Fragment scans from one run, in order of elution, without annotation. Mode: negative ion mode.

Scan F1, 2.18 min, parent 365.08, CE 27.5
High (above 25% of base peak): [274.99 / 317.06]
Mid (5-25%): [202.99 / 305.15]
Low (below 5%): [347.17 / 287.16 / 245.12]

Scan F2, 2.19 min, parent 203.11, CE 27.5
High (above 25% of base peak): [159.08 / 115.99]
Mid (5-25%): [142.03 / 186.03]
Low (below 5%): [173.06]

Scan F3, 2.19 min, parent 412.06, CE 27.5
High (above 25% of base peak): [203.06 / 208.05]
Mid (5-25%): [207.09]

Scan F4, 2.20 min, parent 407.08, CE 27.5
High (above 25% of base peak): [203.17]

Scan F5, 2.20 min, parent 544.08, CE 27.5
High (above 25% of base peak): [203.01]

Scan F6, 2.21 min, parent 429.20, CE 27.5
High (above 25% of base peak): [225.04]
Mid (5-25%): [203.03 / 226.01 / 266.13]
Low (below 5%): [298.14 / 339.21 / 238.07 / 191.99 / 265.05 / 149.95]

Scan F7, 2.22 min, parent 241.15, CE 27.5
High (above 25% of base peak): [197.01]
Mid (5-25%): [198.06]

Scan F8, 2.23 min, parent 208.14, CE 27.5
High (above 25% of base peak): [164.05]
Mid (5-25%): [120.00 / 163.07 / 121.12 / 165.06 / 146.09 / 119.00 / 190.05 / 188.99]
Low (below 5%): [145.13 / 137.01]

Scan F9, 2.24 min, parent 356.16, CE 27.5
High (above 25% of base peak): [194.19]

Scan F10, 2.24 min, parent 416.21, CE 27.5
High (above 25% of base peak): [399.10]
Mid (5-25%): [373.35]
Low (below 5%): [398.08 / 400.19 / 224.09]

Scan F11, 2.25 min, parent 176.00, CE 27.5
High (above 25% of base peak): [175.97]
Mid (5-25%): [147.90]
Low (below 5%): [149.00 / 156.93 / 132.08 / 146.14 / 105.13 / 158.11]

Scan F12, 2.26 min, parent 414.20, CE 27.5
High (above 25% of base peak): [397.18]
Mid (5-25%): [396.14 / 398.23 / 190.12]
Low (below 5%): [341.11]

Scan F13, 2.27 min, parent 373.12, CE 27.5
High (above 25% of base peak): [148.92 / 222.97 / 356.04]
Mid (5-25%): [355.28]
Low (below 5%): [205.98 / 354.40 / 328.23]

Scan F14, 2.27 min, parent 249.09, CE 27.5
High (above 25% of base peak): [130.92]
Mid (5-25%): [174.02]
Low (below 5%): [112.88 / 205.06 / 74.00]

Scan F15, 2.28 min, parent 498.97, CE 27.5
High (above 25% of base peak): [249.08]

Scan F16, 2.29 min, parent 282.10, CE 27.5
High (above 25% of base peak): [238.06 / 264.08]
Mid (5-25%): [220.09 / 239.19 / 265.02]
Low (below 5%): [207.07 / 163.06]

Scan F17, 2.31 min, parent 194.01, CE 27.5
High (above 25% of base peak): [122.92 / 194.00]
Mid (5-25%): [134.94]
Low (below 5%): [123.93]

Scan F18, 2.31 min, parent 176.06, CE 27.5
High (above 25% of base peak): [175.95]
Mid (5-25%): [148.01]
Low (below 5%): [149.09 / 131.96 / 131.02]

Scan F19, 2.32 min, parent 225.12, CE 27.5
High (above 25% of base peak): [82.89 / 207.24]
Mid (5-25%): [143.12 / 181.05 / 80.91 / 125.03 / 208.18 / 83.94]
Low (below 5%): [193.12]

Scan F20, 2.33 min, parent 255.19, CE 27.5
High (above 25% of base peak): [96.93 / 233.04]
Mid (5-25%): [255.31 / 223.16 / 181.85 / 236.99 / 211.33 / 213.19 / 163.19 / 221.93 / 238.16 / 193.18 / 182.97 / 233.69 / 228.27]
Low (below 5%): [240.01 / 194.21 / 239.32 / 199.08 / 219.44 / 218.12 / 247.11 / 113.00 / 169.27 / 206.91 / 209.01 / 235.98 / 224.03]

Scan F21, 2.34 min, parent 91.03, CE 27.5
High (above 25% of base peak): [90.94]
Mid (5-25%): [70.88]
Low (below 5%): [59.04 / 89.01]

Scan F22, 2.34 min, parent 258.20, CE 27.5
High (above 25% of base peak): [199.00 / 240.13]
Mid (5-25%): [178.14 / 170.08 / 73.98]
Low (below 5%): [212.22 / 125.97 / 241.19 / 200.08 / 213.01]

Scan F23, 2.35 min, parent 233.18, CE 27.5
High (above 25% of base peak): [161.95]
Mid (5-25%): [162.97]
Low (below 5%): [216.11 / 174.10 / 233.25 / 215.19 / 204.04 / 190.05]

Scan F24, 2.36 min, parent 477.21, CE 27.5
High (above 25% of base peak): [377.17]
Mid (5-25%): [378.29]

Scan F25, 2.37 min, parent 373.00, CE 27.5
High (above 25% of base peak): [148.92 / 222.97 / 356.18]
Mid (5-25%): [355.21 / 205.92]
Low (below 5%): [329.30 / 205.00]

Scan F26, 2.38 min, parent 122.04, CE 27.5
High (above 25% of base peak): [121.94]
Mid (5-25%): [77.98]
Low (below 5%): [77.04]

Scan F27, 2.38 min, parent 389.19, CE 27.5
High (above 25% of base peak): [308.99 / 307.14]
Mid (5-25%): [233.07 / 263.08 / 310.09 / 277.15 / 289.05 / 265.16]
Low (below 5%): [245.21 / 234.12 / 374.12 / 248.09 / 264.09 / 201.06]

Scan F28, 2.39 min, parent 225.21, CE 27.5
High (above 25% of base peak): [83.01 / 207.12]
Mid (5-25%): [143.01 / 80.98 / 208.07 / 124.90 / 84.04]
Low (below 5%): [181.02 / 209.09 / 192.19]

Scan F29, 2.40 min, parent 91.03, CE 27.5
High (above 25% of base peak): [90.99]
Mid (5-25%): [70.94 / 59.03]
Low (below 5%): [88.86]

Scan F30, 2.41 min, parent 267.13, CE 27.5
High (above 25% of base peak): [96.86 / 187.11]
Low (below 5%): [188.09 / 249.11]

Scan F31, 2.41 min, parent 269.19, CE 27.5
High (above 25% of base peak): [251.04 / 130.91 / 225.08]
Mid (5-25%): [194.07 / 255.04 / 207.02 / 252.14 / 181.10]
Low (below 5%): [112.96 / 150.04 / 226.14 / 176.02 / 124.04]

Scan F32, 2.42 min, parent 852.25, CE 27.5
High (above 25% of base peak): [499.10 / 272.16]
Mid (5-25%): [579.13 / 834.14 / 500.21 / 254.11 / 580.21]
Low (below 5%): [835.18 / 833.14 / 497.19 / 690.12 / 808.23 / 389.41 / 789.22 / 273.11 / 691.09 / 841.84 / 673.29]

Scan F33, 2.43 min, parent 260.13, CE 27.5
High (above 25% of base peak): [130.93]
Low (below 5%): [131.96 / 218.07]

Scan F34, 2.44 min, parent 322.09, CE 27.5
High (above 25% of base peak): [159.97]
Mid (5-25%): [160.98]

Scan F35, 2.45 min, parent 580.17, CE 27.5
High (above 25% of base peak): [563.01 / 433.13 / 476.03 / 417.11 / 374.18]
Mid (5-25%): [520.16 / 562.30 / 477.16 / 564.08 / 434.18 / 519.25]
Low (below 5%): [521.09 / 507.10 / 536.30 / 561.07 / 535.58 / 458.12]

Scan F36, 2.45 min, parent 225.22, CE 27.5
High (above 25% of base peak): [192.04 / 82.94]
Mid (5-25%): [207.06 / 193.07 / 143.09 / 81.03]
Low (below 5%): [181.00]

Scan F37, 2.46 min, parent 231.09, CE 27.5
High (above 25% of base peak): [155.97 / 73.95]
Mid (5-25%): [188.14 / 187.09 / 157.03]
Low (below 5%): [74.96 / 213.09 / 186.05]

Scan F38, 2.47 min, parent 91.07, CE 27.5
High (above 25% of base peak): [90.95]
Mid (5-25%): [59.07 / 70.96]
Low (below 5%): [88.88]

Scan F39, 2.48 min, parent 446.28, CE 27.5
High (above 25% of base peak): [366.11]
Mid (5-25%): [367.26 / 364.23 / 334.13]
Low (below 5%): [402.18]

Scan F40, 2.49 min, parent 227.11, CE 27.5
High (above 25% of base peak): [97.91 / 73.87 / 115.99 / 141.89 / 208.18]
Mid (5-25%): [83.07 / 183.04 / 84.05 / 99.98 / 209.18 / 126.02 / 195.16 / 226.98 / 144.09 / 80.89]
Low (below 5%): [113.98 / 199.04 / 142.91 / 210.35 / 154.93]

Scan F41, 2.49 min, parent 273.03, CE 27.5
High (above 25% of base peak): [229.12]

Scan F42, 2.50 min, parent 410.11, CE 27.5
High (above 25% of base peak): [351.06 / 216.99]
Mid (5-25%): [218.05]
Low (below 5%): [219.02 / 367.15 / 392.24 / 368.25]

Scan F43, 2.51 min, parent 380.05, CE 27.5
High (above 25% of base peak): [362.99]
Low (below 5%): [364.16]

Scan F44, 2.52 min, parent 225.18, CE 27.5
High (above 25% of base peak): [82.92 / 207.08 / 143.06]
Mid (5-25%): [80.99 / 124.96 / 192.00 / 208.06]
Low (below 5%): [84.06 / 181.15 / 125.93]

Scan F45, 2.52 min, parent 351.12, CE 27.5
High (above 25% of base peak): [307.04]
Mid (5-25%): [333.12 / 289.02 / 263.15 / 308.16]
Low (below 5%): [333.94 / 264.07 / 290.23]

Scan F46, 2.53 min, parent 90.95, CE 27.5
High (above 25% of base peak): [91.02]
Mid (5-25%): [70.91 / 58.93]
Low (below 5%): [88.93]

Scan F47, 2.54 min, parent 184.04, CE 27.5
High (above 25% of base peak): [165.02 / 138.96 / 88.95]
Mid (5-25%): [140.08 / 166.03 / 125.01 / 181.03 / 68.98 / 109.04 / 140.98 / 101.11 / 120.87]
Low (below 5%): [58.03 / 153.13 / 115.01 / 123.29 / 84.88 / 56.82 / 110.81 / 168.00 / 135.10]

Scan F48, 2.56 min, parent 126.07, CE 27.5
High (above 25% of base peak): [126.06]
Mid (5-25%): [125.13]

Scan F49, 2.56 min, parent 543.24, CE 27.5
High (above 25% of base peak): [414.12 / 525.10 / 397.08 / 355.21 / 338.08 / 484.17]
Mid (5-25%): [526.17 / 415.21 / 524.15 / 398.18 / 339.13 / 356.13]
Low (below 5%): [485.16 / 512.40 / 352.22 / 282.29 / 379.18 / 441.60 / 479.95 / 500.04]

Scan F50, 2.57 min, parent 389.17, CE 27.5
High (above 25% of base peak): [194.98 / 263.02 / 309.06 / 265.10]
Mid (5-25%): [233.02 / 370.09 / 248.11 / 344.14 / 306.94 / 345.03 / 264.07 / 195.96 / 276.96 / 371.20 / 302.21 / 310.11 / 266.26 / 231.12 / 165.03]
Low (below 5%): [180.07 / 190.00 / 374.08 / 161.91 / 190.95 / 234.12 / 284.94 / 308.37 / 250.10]

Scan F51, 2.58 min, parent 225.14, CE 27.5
High (above 25% of base peak): [82.96 / 207.10 / 143.04]
Mid (5-25%): [80.98 / 125.09]
Low (below 5%): [181.05 / 208.06 / 192.07 / 83.87]

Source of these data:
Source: Rattus norvegicus
Mass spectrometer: Thermo Q Exactive Orbitrap
Sample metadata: method: negative mode, reversed phase C18-PFP; material: brain tissue; chromatography: Reversed phase; ACE Excel 2 C18-PFP (100 x 2.1mm, 2um)
Study: Cocaine administration and withdrawal
Repository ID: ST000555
